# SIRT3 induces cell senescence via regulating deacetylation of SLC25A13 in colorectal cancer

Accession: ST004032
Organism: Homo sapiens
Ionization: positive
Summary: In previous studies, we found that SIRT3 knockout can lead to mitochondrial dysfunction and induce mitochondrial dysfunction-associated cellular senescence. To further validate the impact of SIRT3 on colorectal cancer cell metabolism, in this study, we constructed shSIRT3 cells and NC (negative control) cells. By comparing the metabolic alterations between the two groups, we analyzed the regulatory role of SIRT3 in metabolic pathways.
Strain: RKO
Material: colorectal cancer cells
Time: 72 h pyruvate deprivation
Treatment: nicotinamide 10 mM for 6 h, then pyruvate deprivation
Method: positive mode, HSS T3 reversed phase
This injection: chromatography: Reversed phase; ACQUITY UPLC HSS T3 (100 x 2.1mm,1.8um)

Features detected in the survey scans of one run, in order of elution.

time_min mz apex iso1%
12.20 816.6418 5.1e5 -
12.20 87.5089 5.0e5 -
12.22 750.5376 4.5e6 51
12.22 834.5950 1.8e6 55
12.22 279.2303 1.8e6 -
12.22 770.5980 1.5e6 45
12.22 749.5238 1.1e6 -
12.22 219.1894 1.1e6 -
12.22 721.5855 9.6e5 -
12.22 532.3378 8.7e5 -
12.22 496.4182 6.9e5 -
12.22 741.5208 5.0e5 -
12.22 81.5040 4.6e5 -
12.22 413.3214 4.5e5 -
12.23 731.5375 4.9e6 -
12.23 794.6001 4.7e6 50
12.23 462.2953 3.9e6 26
12.23 675.5394 3.7e6 40
12.23 707.5377 3.6e6 27
12.23 720.5480 3.4e6 48
12.23 702.5025 2.8e6 46
12.23 329.2682 2.6e6 43
12.23 84.6199 2.4e6 -
12.23 773.5834 2.2e6 -
12.23 772.6163 2.2e6 48
12.23 764.5176 1.9e6 -
12.23 256.2257 1.9e6 -
12.23 87.3990 1.9e6 -
12.23 272.2205 1.9e6 -
12.23 242.1526 1.9e6 -
12.23 732.6040 1.8e6 -
12.23 793.5882 1.7e6 -
12.23 270.2776 1.7e6 -
12.23 254.2100 1.6e6 -
12.23 512.5014 1.4e6 -
12.23 84.6184 1.3e6 -
12.23 820.6154 1.3e6 -
12.23 133.0755 1.2e6 -
12.23 84.2844 1.2e6 -
12.23 836.6083 1.1e6 53
12.23 788.5418 1.1e6 44
12.23 87.3974 1.1e6 -
12.23 312.3244 1.0e6 -
12.23 87.5105 8.7e5 -
12.23 81.5053 7.4e5 -
12.23 811.6625 7.1e5 -
12.23 84.2830 6.8e5 -
12.23 777.5560 6.5e5 -
12.23 510.3894 5.3e5 -
12.23 790.5674 4.7e5 -
12.25 724.5232 5.1e6 42
12.25 716.5544 4.9e6 -
12.25 768.5851 4.2e6 -
12.25 722.5069 3.9e6 46
12.25 174.1269 2.5e6 -
12.25 676.4876 2.3e6 -
12.25 818.6007 1.7e6 -
12.25 811.5989 1.6e6 -
12.25 789.6062 1.6e6 -
12.25 700.5229 1.4e6 41
12.25 767.5361 1.3e6 -
12.25 812.5395 9.1e5 -
12.25 717.5216 8.2e5 -
12.25 838.5451 7.8e5 -
12.25 691.5418 6.6e5 -
12.25 728.5519 5.9e5 -
12.25 351.2815 5.1e5 -
12.25 280.7710 4.6e5 -
12.25 772.0727 4.5e5 -
12.25 243.2095 4.4e5 -
12.25 87.1750 3.9e5 -
12.26 748.5201 2.0e6 -
12.26 792.5475 1.3e6 -
12.26 303.2301 1.1e6 -
12.26 740.5168 1.0e6 -
12.26 760.6522 9.2e5 -
12.26 344.2875 8.4e5 -
12.26 296.2568 7.9e5 -
12.26 778.5685 7.9e5 -
12.26 738.5019 7.6e5 -
12.26 690.5027 7.0e5 56
12.26 642.3577 6.4e5 -
12.26 592.3343 6.3e5 -
12.26 135.1162 5.9e5 -
12.26 706.5679 4.6e5 -
12.26 158.1532 4.2e5 -
12.26 112.5194 3.8e5 -
12.26 81.7291 3.3e5 -
12.28 341.2416 2.2e6 -
12.28 110.5216 1.5e6 -
12.28 525.3720 1.0e6 -
12.28 147.0848 8.3e5 -
12.28 821.6195 6.5e5 -
12.28 105.0698 5.5e5 -
12.28 799.5986 4.9e5 -
12.28 352.3191 4.8e5 -
12.28 124.0818 4.2e5 -
12.28 297.2408 4.0e5 -
12.29 161.1065 3.4e6 11
12.29 242.2465 2.2e6 -
